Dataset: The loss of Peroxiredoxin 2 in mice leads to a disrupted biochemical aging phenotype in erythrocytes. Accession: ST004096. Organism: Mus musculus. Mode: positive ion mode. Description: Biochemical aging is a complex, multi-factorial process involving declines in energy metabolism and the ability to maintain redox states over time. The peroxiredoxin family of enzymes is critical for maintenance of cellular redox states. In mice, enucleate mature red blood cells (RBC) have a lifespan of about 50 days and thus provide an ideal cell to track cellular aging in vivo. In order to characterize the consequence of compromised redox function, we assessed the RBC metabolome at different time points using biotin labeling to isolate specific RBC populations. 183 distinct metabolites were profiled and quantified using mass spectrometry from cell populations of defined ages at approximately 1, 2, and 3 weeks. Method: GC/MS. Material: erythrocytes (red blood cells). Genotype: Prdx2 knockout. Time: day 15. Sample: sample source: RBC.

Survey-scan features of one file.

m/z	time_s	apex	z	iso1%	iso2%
97.1	400	6.4e5	-	-	-
68.1	400	3.5e5	-	-	-
206.5	405	4.1e5	-	-	-
73.0	406	3.5e6	-	-	-
207.1	406	2.3e6	-	-	-
208.1	407	4.0e5	-	-	-
94.1	407	5.0e5	1	11	14
122.1	408	4.8e6	1	9	1
121.3	408	1.3e6	-	-	-
204.2	415	2.3e6	1	25	14
218.1	415	1.6e6	1	19	8
147.1	415	7.4e5	1	19	14
73.0	415	3.1e6	1	12	17
241.2	415	2.1e6	1	26	14
256.2	415	6.1e5	1	21	9
72.1	423	3.8e5	-	-	-
207.1	425	6.9e5	-	-	-
112.1	426	8.2e5	1	9	-
86.1	427	3.8e5	1	9	7
73.0	435	3.7e6	1	9	9
282.2	435	1.9e6	1	17	3
125.1	435	1.0e6	1	12	7
147.1	435	9.5e5	1	18	6
97.1	435	8.5e5	-	-	-
213.2	435	8.2e5	1	14	5
267.2	435	8.1e5	1	17	9
72.1	435	5.9e5	-	-	-
69.1	435	5.2e5	-	-	-
56.1	435	8.2e5	-	-	-
77.0	435	7.5e5	-	-	-
140.2	435	4.6e5	1	16	8
124.6	435	3.5e5	-	-	-
126.1	445	8.4e5	1	9	-
190.2	470	1.0e6	1	20	4
57.2	470	4.9e5	-	-	-
91.1	470	3.4e6	-	-	-
92.1	470	3.4e6	1	9	1
147.1	470	8.3e5	1	19	10
57.1	470	5.5e5	-	-	-
282.1	470	3.5e5	-	-	-
73.0	471	2.2e6	1	8	-
281.1	471	9.5e5	-	-	-
73.0	474	8.1e5	-	-	-
196.1	485	6.9e6	1	18	5
73.0	485	3.7e6	1	7	9
195.3	485	8.3e5	-	-	-
77.1	485	5.3e5	1	11	8
72.1	485	3.6e5	-	-	-
232.1	488	5.5e5	1	20	8
156.1	490	4.2e6	1	12	5
73.0	490	2.8e6	1	12	13
147.1	490	1.2e6	1	15	7
155.1	490	4.9e5	-	-	-
258.2	490	3.7e5	1	23	12
72.1	490	5.0e5	-	-	-
295.2	498	3.8e5	1	25	6
86.1	499	7.6e5	1	7	2
73.0	499	7.2e5	-	-	-
195.2	503	3.9e5	-	-	-
86.3	516	3.6e5	1	11	-
85.8	517	4.0e5	1	10	-
142.2	529	5.1e5	1	17	13
70.1	529	3.7e5	-	-	-
73.1	530	1.1e6	-	-	-
246.2	530	7.0e5	1	25	11
147.1	530	6.0e5	1	18	14
218.2	558	5.7e5	1	18	-
92.1	558	2.8e6	1	11	2
91.1	558	2.5e6	-	-	-
73.0	562	4.5e6	1	8	13
277.2	562	3.0e6	1	27	8
292.2	562	1.5e6	1	21	5
57.1	562	8.2e5	-	-	-
221.2	562	4.2e5	1	26	8
72.2	562	4.4e5	-	-	-
260.3	568	3.5e5	1	19	9
73.0	575	5.0e6	1	9	13
227.2	575	2.4e6	-	-	-
147.1	575	2.2e6	-	-	-
203.2	575	1.4e6	1	23	12
156.1	575	8.3e5	1	17	6
228.2	575	6.7e5	-	-	-
148.1	575	5.7e5	-	-	-
128.1	575	5.6e5	-	-	-
317.2	575	5.2e5	1	35	25
126.1	575	4.3e5	-	-	-
72.1	575	4.1e5	-	-	-
188.2	575	3.9e5	1	17	21
216.2	575	3.9e5	-	-	-
155.1	575	3.7e5	-	-	-
206.9	578	3.7e5	-	-	-
72.0	584	4.6e5	-	-	-
73.0	584	8.2e6	1	12	-
117.0	584	5.8e6	1	8	4
75.0	584	5.1e6	1	10	6
271.3	584	4.7e6	1	23	6
129.0	584	2.6e6	1	14	-
55.1	584	1.4e6	-	-	-
132.1	584	1.4e6	-	-	-
145.1	584	1.1e6	1	14	-
131.1	584	9.8e5	-	-	-
69.1	584	6.5e5	-	-	-
57.1	584	4.2e5	-	-	-
270.0	584	3.5e5	-	-	-
116.1	584	9.5e5	-	-	-
299.1	585	4.6e5	1	24	20
357.2	585	4.6e5	-	-	-
253.1	590	1.1e6	1	25	14
73.0	591	1.3e6	-	-	-
156.2	591	5.8e5	-	-	-
147.1	591	5.1e5	1	17	-
75.0	591	3.9e5	-	-	-
217.3	602	8.1e5	-	-	-
218.1	602	1.4e7	1	19	8
226.1	602	6.1e6	1	24	-
147.1	602	3.1e6	1	17	9
225.0	602	6.8e5	-	-	-
215.8	602	4.9e5	-	-	-
132.1	602	4.1e5	-	-	-
73.0	603	1.6e7	1	10	8
228.1	603	2.1e6	1	20	4
100.1	603	1.5e6	-	-	-
72.1	603	1.2e6	-	-	-
216.7	603	8.0e5	-	-	-
125.0	603	6.5e5	-	-	-
300.2	603	6.4e5	-	-	-
59.1	603	3.9e5	-	-	-
131.1	603	3.6e5	-	-	-
133.1	603	3.5e5	-	-	-
265.2	605	4.3e5	1	18	17
73.0	607	8.4e5	-	-	-
142.0	608	5.8e5	1	9	7
142.3	608	3.5e5	1	14	12
73.1	631	1.5e6	1	12	-
92.1	637	3.2e6	1	9	2
91.1	637	2.6e6	-	-	-
246.3	637	5.3e5	1	21	-
57.2	637	3.6e5	-	-	-
317.2	645	1.0e6	1	18	-
147.1	645	5.5e5	1	18	13
73.0	645	2.4e6	1	10	11
174.2	645	1.5e6	1	15	8
156.2	645	6.3e5	1	13	-
128.1	645	4.9e5	1	17	24
75.0	682	1.2e6	1	9	15
313.3	682	1.1e6	1	25	7
129.1	682	5.7e5	1	15	26
55.1	682	4.6e5	-	-	-
132.1	682	4.3e5	-	-	-
145.1	682	4.1e5	-	-	-
73.1	682	2.2e6	-	-	-
117.0	682	1.3e6	-	-	-
305.1	693	5.7e5	-	-	-
73.0	693	1.1e6	1	11	-
217.1	693	6.0e5	1	21	10
147.1	693	4.5e5	-	-	-
92.1	698	4.3e6	1	10	1
91.1	698	3.3e6	-	-	-
274.3	698	7.2e5	1	20	6
57.1	698	5.3e5	1	9	-
133.1	698	3.7e5	-	-	-
105.1	698	3.7e5	-	-	-
73.0	721	1.0e6	-	-	-
147.2	721	3.9e5	-	-	-
75.0	724	5.4e5	-	-	-
117.1	724	4.1e5	1	9	-
75.0	730	9.3e5	1	12	12
341.3	730	8.5e5	1	26	11
129.1	730	5.4e5	-	-	-
55.1	730	3.9e5	-	-	-
132.1	730	3.7e5	-	-	-
145.2	730	3.5e5	-	-	-
73.0	730	1.8e6	-	-	-
117.0	730	1.1e6	1	13	6
74.2	730	4.0e5	-	-	-
204.1	742	5.2e5	-	-	-
92.1	745	3.5e6	1	13	1
91.1	745	2.9e6	-	-	-
302.3	745	5.7e5	1	19	-
55.1	745	4.4e5	-	-	-
57.2	745	4.2e5	1	9	-
75.0	756	4.2e5	-	-	-
67.1	756	3.5e5	-	-	-
92.1	784	3.9e6	1	9	2
91.1	784	2.7e6	-	-	-
57.2	784	5.7e5	1	8	-
133.2	784	4.4e5	-	-	-
330.3	784	4.1e5	-	-	-
105.1	784	3.5e5	-	-	-
206.7	786	3.8e5	-	-	-
147.1	834	3.9e5	-	-	-
193.1	879	3.7e5	-	-	-
333.4	883	1.7e6	1	30	7
374.4	883	1.4e6	1	33	10
359.4	883	1.2e6	1	31	-
373.4	883	1.0e6	-	-	-
332.4	883	7.7e5	-	-	-
150.2	883	6.5e5	-	-	-
164.2	883	6.5e5	-	-	-
113.1	883	6.2e5	-	-	-
221.2	883	6.2e5	-	-	-
166.2	883	5.4e5	-	-	-
358.4	883	5.1e5	-	-	-
152.2	883	4.6e5	-	-	-
153.2	883	4.0e5	-	-	-
99.2	883	3.9e5	-	-	-
151.2	883	9.6e5	-	-	-
125.1	883	9.1e5	-	-	-
165.2	883	7.8e5	-	-	-
261.3	883	6.9e5	1	26	11
124.2	883	6.7e5	-	-	-
260.3	883	5.6e5	-	-	-
112.1	883	4.5e5	-	-	-
367.0	884	5.6e5	-	-	-
139.2	884	5.2e5	-	-	-
218.3	884	4.6e5	-	-	-
325.9	884	3.7e5	-	-	-
167.2	884	3.7e5	-	-	-
128.7	884	1.1e7	-	-	-
255.2	884	2.7e6	1	24	10
458.4	884	2.0e6	1	40	9
132.2	884	1.6e6	-	-	-
275.3	884	1.5e6	1	23	6
443.4	884	1.1e6	1	39	12
205.3	884	1.1e6	-	-	-
191.2	884	1.0e6	-	-	-
206.2	884	1.0e6	-	-	-
122.2	884	1.0e6	-	-	-
177.2	884	9.5e5	-	-	-
72.1	884	8.5e5	-	-	-
301.4	884	8.2e5	1	27	13
245.3	884	6.9e5	-	-	-
259.3	884	6.9e5	-	-	-
136.2	884	6.2e5	-	-	-
172.2	884	6.0e5	-	-	-
273.4	884	5.2e5	-	-	-
340.4	884	5.2e5	-	-	-
104.1	884	5.1e5	-	-	-
351.9	884	4.8e5	-	-	-
283.2	884	4.6e5	1	30	-
103.0	884	4.3e5	-	-	-
186.3	884	4.2e5	-	-	-
188.2	884	4.2e5	-	-	-
176.3	884	4.0e5	-	-	-
216.3	884	3.8e5	-	-	-
339.5	884	3.8e5	-	-	-
190.2	884	3.7e5	-	-	-
129.1	884	2.3e7	1	16	18
73.0	884	1.7e7	1	10	-
329.4	884	1.2e7	1	26	5
75.0	884	1.0e7	1	10	12
95.1	884	7.5e6	1	14	26
57.1	884	7.3e6	1	5	6
368.4	884	7.0e6	1	31	6
119.1	884	6.2e6	-	-	-
55.1	884	6.0e6	-	-	-
121.1	884	5.8e6	-	-	-
353.3	884	5.7e6	1	29	8
107.1	884	5.5e6	-	-	-
69.1	884	5.5e6	-	-	-
145.1	884	5.3e6	-	-	-
81.1	884	5.0e6	1	14	-
105.1	884	5.0e6	-	-	-
71.1	884	4.5e6	-	-	-
91.1	884	4.4e6	-	-	-
133.1	884	4.1e6	-	-	-
120.2	884	4.0e6	-	-	-
93.1	884	4.0e6	-	-	-
147.1	884	4.0e6	-	-	-
109.1	884	3.9e6	-	-	-
159.2	884	3.8e6	-	-	-
143.1	884	3.8e6	-	-	-
328.4	884	3.7e6	-	-	-
67.1	884	3.6e6	-	-	-
161.2	884	3.1e6	-	-	-
79.1	884	2.8e6	-	-	-
135.2	884	2.8e6	-	-	-
213.2	884	2.5e6	-	-	-
83.1	884	2.5e6	1	12	-
247.3	884	2.5e6	-	-	-
117.1	884	2.4e6	-	-	-
160.2	884	2.3e6	-	-	-
128.1	884	2.1e6	-	-	-
163.2	884	2.0e6	-	-	-
146.1	884	2.0e6	-	-	-
123.1	884	1.9e6	-	-	-
327.4	884	1.9e6	-	-	-
149.2	884	1.7e6	-	-	-
94.2	884	1.7e6	-	-	-
173.2	884	1.6e6	-	-	-
217.2	884	1.6e6	-	-	-
203.3	884	1.6e6	-	-	-
144.2	884	1.6e6	-	-	-
106.1	884	1.5e6	-	-	-
108.2	884	1.5e6	-	-	-
199.2	884	1.4e6	-	-	-
157.1	884	1.4e6	-	-	-
134.2	884	1.4e6	-	-	-
175.2	884	1.4e6	-	-	-
111.1	884	1.3e6	-	-	-
92.1	884	1.3e6	-	-	-
118.2	884	1.3e6	-	-	-
158.2	884	1.3e6	-	-	-
233.3	884	1.2e6	1	25	-
219.2	884	1.2e6	-	-	-
326.5	884	1.2e6	-	-	-
193.2	884	1.2e6	-	-	-
56.2	884	1.2e6	-	-	-
148.2	884	1.2e6	-	-	-
189.2	884	1.1e6	-	-	-
155.2	884	1.1e6	-	-	-
171.2	884	1.1e6	-	-	-
185.2	884	1.0e6	-	-	-
115.1	884	1.0e6	-	-	-
215.2	884	1.0e6	-	-	-
201.2	884	1.0e6	-	-	-
214.3	884	9.8e5	-	-	-
137.2	884	9.5e5	-	-	-
246.3	884	9.4e5	-	-	-
70.1	884	9.2e5	-	-	-
80.2	884	9.1e5	-	-	-
127.2	884	9.0e5	-	-	-
187.2	884	9.0e5	-	-	-
116.1	884	8.8e5	-	-	-
68.2	884	8.8e5	-	-	-
162.2	884	8.5e5	-	-	-
197.2	884	7.9e5	-	-	-
85.1	884	7.8e5	-	-	-
174.2	884	7.5e5	-	-	-
248.3	884	7.4e5	-	-	-
110.2	884	7.3e5	-	-	-
200.2	884	6.5e5	-	-	-
181.2	884	6.4e5	-	-	-
274.3	884	6.4e5	-	-	-
229.3	884	6.3e5	-	-	-
227.2	884	6.3e5	-	-	-
142.1	884	6.2e5	-	-	-
156.2	884	6.1e5	-	-	-
179.2	884	5.7e5	-	-	-
169.1	884	5.7e5	-	-	-
101.1	884	5.6e5	-	-	-
183.2	884	5.6e5	-	-	-
141.2	884	5.4e5	-	-	-
78.1	884	5.4e5	-	-	-
195.2	884	5.4e5	-	-	-
103.2	884	4.9e5	-	-	-
61.2	884	4.9e5	-	-	-
196.2	884	4.8e5	-	-	-
228.2	884	4.7e5	-	-	-
53.1	884	4.3e5	-	-	-
254.0	884	4.2e5	-	-	-
231.3	884	4.2e5	-	-	-
204.3	884	4.2e5	-	-	-
212.2	884	4.0e5	-	-	-
194.2	884	3.9e5	-	-	-
198.2	884	3.7e5	-	-	-
241.2	884	3.5e5	-	-	-
146.7	890	3.8e5	-	-	-
206.2	896	4.5e5	-	-	-
72.3	901	4.1e5	-	-	-
206.4	901	6.6e5	-	-	-
206.4	907	4.4e5	-	-	-
206.1	909	4.3e5	-	-	-
206.2	916	4.6e5	-	-	-
206.4	919	3.7e5	-	-	-
72.3	920	4.5e5	-	-	-
206.3	925	4.0e5	-	-	-
340.6	930	4.3e5	-	-	-
206.2	933	4.7e5	-	-	-
206.6	936	4.2e5	-	-	-
205.9	941	3.8e5	-	-	-
280.6	945	3.5e5	-	-	-
280.6	951	5.8e5	-	-	-
206.3	965	5.2e5	-	-	-
72.3	969	5.2e5	-	-	-
206.2	971	5.3e5	-	-	-
206.3	978	6.4e5	-	-	-
72.2	978	3.8e5	-	-	-
206.0	981	3.7e5	-	-	-
311.3	984	1.2e6	1	27	13
206.4	987	3.8e5	-	-	-
146.6	989	3.7e5	-	-	-
206.2	990	5.3e5	-	-	-
72.3	991	5.0e5	-	-	-
206.3	997	5.0e5	-	-	-
340.6	998	3.8e5	-	-	-
206.1	1005	5.2e5	-	-	-
340.7	1007	4.7e5	-	-	-
72.4	1027	5.2e5	-	-	-
206.2	1031	4.4e5	-	-	-
72.3	1043	3.7e5	-	-	-
280.7	1045	8.4e5	-	-	-
72.4	1052	7.0e5	-	-	-
206.2	1053	5.0e5	-	-	-
72.3	1066	4.9e5	-	-	-
340.6	1067	3.6e5	-	-	-
206.2	1068	6.1e5	-	-	-
280.6	1069	4.1e5	-	-	-
146.7	1073	4.7e5	-	-	-
72.4	1076	4.0e5	-	-	-
